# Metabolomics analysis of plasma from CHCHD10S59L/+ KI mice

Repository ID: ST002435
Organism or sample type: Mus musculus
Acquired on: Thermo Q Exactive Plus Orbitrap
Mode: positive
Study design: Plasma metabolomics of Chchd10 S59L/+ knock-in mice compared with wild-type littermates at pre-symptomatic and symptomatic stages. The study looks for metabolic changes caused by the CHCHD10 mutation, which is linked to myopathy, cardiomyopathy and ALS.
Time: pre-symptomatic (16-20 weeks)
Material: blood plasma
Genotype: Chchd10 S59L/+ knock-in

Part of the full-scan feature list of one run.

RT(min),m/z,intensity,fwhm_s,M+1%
10.98,255.038,4.0e7,4,-
10.99,309.130,6.1e6,13,15
10.99,671.202,3.8e6,3,40
11.00,239.064,5.6e7,4,9
11.00,455.139,1.1e7,4,20
11.00,145.097,5.4e6,6,9
11.00,256.041,4.1e6,4,10
11.00,217.082,6.9e8,6,9
11.00,171.077,1.7e7,6,-
11.00,102.055,1.5e7,6,5
11.01,143.082,1.5e7,6,8
11.01,189.087,1.9e8,6,7
11.01,199.071,1.0e7,6,9
11.01,433.157,8.0e6,5,-
11.01,276.102,7.5e6,5,-
11.01,280.078,4.8e6,6,-
11.02,218.080,5.0e6,6,-
11.03,166.053,4.6e7,6,6
11.03,149.027,7.3e6,6,-
11.04,562.085,8.5e6,6,28
11.08,346.010,5.8e7,9,12
11.08,302.020,7.9e6,9,11
11.08,344.015,3.8e6,8,14
11.23,148.043,9.4e6,4,6
11.32,309.193,6.0e6,5,15
11.42,144.102,8.5e6,4,8
11.42,229.119,1.4e7,6,-
11.46,160.061,4.3e6,12,-
11.46,293.098,9.6e7,12,11
11.46,309.130,7.4e6,16,-
11.64,212.103,3.6e6,4,-
11.65,146.081,1.2e7,7,6
11.76,141.066,4.4e6,5,6
11.83,412.210,3.8e6,5,21
12.02,412.210,2.6e7,5,20
12.02,476.797,1.1e7,5,55
12.04,428.205,1.2e7,4,19
12.09,276.120,6.0e6,8,11
12.25,462.781,1.8e7,4,55
12.44,398.195,1.2e7,5,18
12.44,148.043,1.1e7,4,6
12.45,205.082,1.6e7,6,7
12.45,130.050,3.6e6,6,-
12.51,422.195,4.4e6,4,21
12.60,236.096,7.1e6,61,14
12.63,448.766,4.3e6,13,55
12.63,235.093,7.9e7,62,-
12.67,265.112,5.3e6,6,14
12.71,230.151,7.6e6,5,12
12.79,434.750,4.2e6,14,15
12.85,427.742,4.2e6,7,46
13.04,288.156,1.6e7,5,13
13.08,157.170,3.7e6,6,-
13.14,130.050,4.1e6,4,-
13.16,112.087,4.7e6,7,-
13.21,400.211,5.4e6,4,18
13.22,219.098,4.9e7,7,9
13.22,130.050,6.9e6,7,6
13.30,355.012,6.2e6,10,11
13.32,157.080,5.5e6,11,-
13.34,156.077,8.1e7,11,-
13.34,110.072,3.3e7,11,-
13.38,332.146,1.3e7,4,14
13.38,273.109,5.0e6,6,-
13.44,263.088,8.1e6,27,11
13.53,372.143,1.4e7,4,-
13.57,116.071,4.8e6,29,-
13.58,175.119,1.7e8,7,7
13.62,349.018,6.9e6,6,-
13.62,288.156,2.4e7,5,12
13.80,358.127,8.7e6,5,14
13.86,191.103,4.1e6,20,9
13.89,147.113,6.1e6,6,-
13.90,356.148,1.4e7,5,14
13.92,235.093,1.7e8,16,9
13.92,217.082,4.5e6,20,9
13.92,189.087,4.0e6,20,-
13.92,249.109,3.6e6,6,9
13.96,102.055,4.8e6,2,-
13.97,132.066,4.3e7,3,-
13.98,102.055,6.3e6,1,6
13.99,293.229,5.8e6,3,12
14.00,292.967,7.4e6,4,-
14.01,638.102,9.3e6,13,-
14.01,102.055,8.5e6,2,-
14.04,293.230,8.6e6,5,14
14.04,295.103,8.8e7,11,11
14.04,132.066,6.0e7,3,-
14.04,102.055,9.5e6,3,-
14.05,86.061,4.6e6,6,-
14.08,293.098,4.9e9,11,11
14.08,132.066,6.5e7,4,-
14.08,247.093,2.1e7,10,-
14.08,160.061,1.9e8,11,7
14.09,114.055,9.6e6,10,-
14.10,86.061,5.2e6,2,-
14.10,133.069,4.1e6,8,-
14.11,133.069,4.1e6,2,-
14.12,293.232,8.0e6,3,11
14.15,623.137,5.1e6,4,-
14.16,346.010,3.2e7,14,13
14.16,302.020,5.3e6,9,10
14.17,156.077,2.1e7,4,7
14.17,110.072,8.5e6,5,7
14.18,315.081,5.5e7,2,10
14.18,331.055,6.7e6,2,9
14.18,175.119,3.9e7,4,7
14.18,185.056,1.5e7,4,9
14.22,235.093,1.2e8,33,9
14.25,217.082,4.2e6,32,-
14.26,332.146,7.2e6,4,15
14.30,288.156,2.9e7,4,13
14.30,263.088,3.6e6,26,-
14.37,205.082,3.7e6,39,-
14.39,126.103,1.1e7,7,6
14.39,109.077,7.3e6,8,-
14.52,240.100,5.3e6,4,8
14.58,309.166,7.3e6,11,14
14.59,133.097,1.5e7,4,6
14.59,116.071,1.9e7,5,6
14.59,115.087,4.4e6,4,6
14.59,70.066,4.3e6,4,-
14.65,350.156,5.4e6,4,-
14.70,295.151,6.8e6,10,-
14.76,203.151,1.1e7,5,9
14.85,147.113,1.5e8,5,7
14.85,130.087,7.1e7,5,7
14.85,84.081,1.9e7,5,6
14.94,124.087,1.6e7,10,7
14.94,170.093,6.3e7,10,8
14.96,331.055,4.3e6,7,10
15.08,203.151,4.0e7,6,9
15.09,309.166,1.9e7,12,13
15.21,191.103,5.9e7,18,8
15.21,191.139,7.8e6,5,9
15.22,116.071,1.1e7,20,-
15.36,187.072,1.0e7,8,9
15.38,177.087,1.6e8,6,7
15.38,102.056,1.7e7,6,4
15.39,159.077,3.6e6,6,12
15.47,189.087,7.4e6,67,-
15.50,132.066,4.2e6,4,-
15.53,132.066,4.7e6,2,-
15.58,161.129,2.9e7,11,7
15.62,132.066,5.3e6,5,-
15.69,132.066,5.7e6,5,7
15.73,661.084,4.1e6,26,-
15.75,208.040,4.5e6,33,-
15.76,293.099,4.8e8,29,11
15.76,331.046,5.4e7,23,11
15.76,623.137,5.5e6,29,26
15.77,84.960,1.2e7,27,-
15.79,167.013,4.0e7,28,-
15.79,125.987,2.9e7,32,-
15.79,160.061,2.3e7,28,-
15.79,102.034,1.0e7,1,-
15.79,122.548,9.4e6,1,-
15.79,111.040,8.7e6,1,-
15.79,132.066,6.6e6,6,-
15.79,185.024,3.8e6,25,-
15.80,143.997,6.4e6,31,-
15.85,132.066,4.9e6,2,-
15.89,170.093,2.2e7,13,7
15.89,132.066,4.0e6,2,-
16.01,147.113,1.2e7,12,-
16.41,258.111,6.9e8,6,9
16.41,515.214,3.0e7,4,18
16.41,280.093,3.7e6,6,10
16.42,104.108,2.3e7,6,5
16.54,154.134,6.8e6,6,8
16.55,198.124,1.9e7,6,10
16.70,343.666,1.6e7,5,33
17.07,184.074,2.5e7,8,5
17.08,175.145,1.2e7,6,9
17.53,315.081,8.0e6,68,-
17.70,241.130,4.4e6,3,10
17.75,246.182,5.6e6,2,12
17.80,228.098,5.3e6,2,11
17.90,189.160,6.3e7,3,9
17.90,242.114,2.9e7,3,11
17.94,293.099,4.1e7,30,11
18.07,235.093,4.1e7,30,9
18.25,286.104,4.5e6,26,12
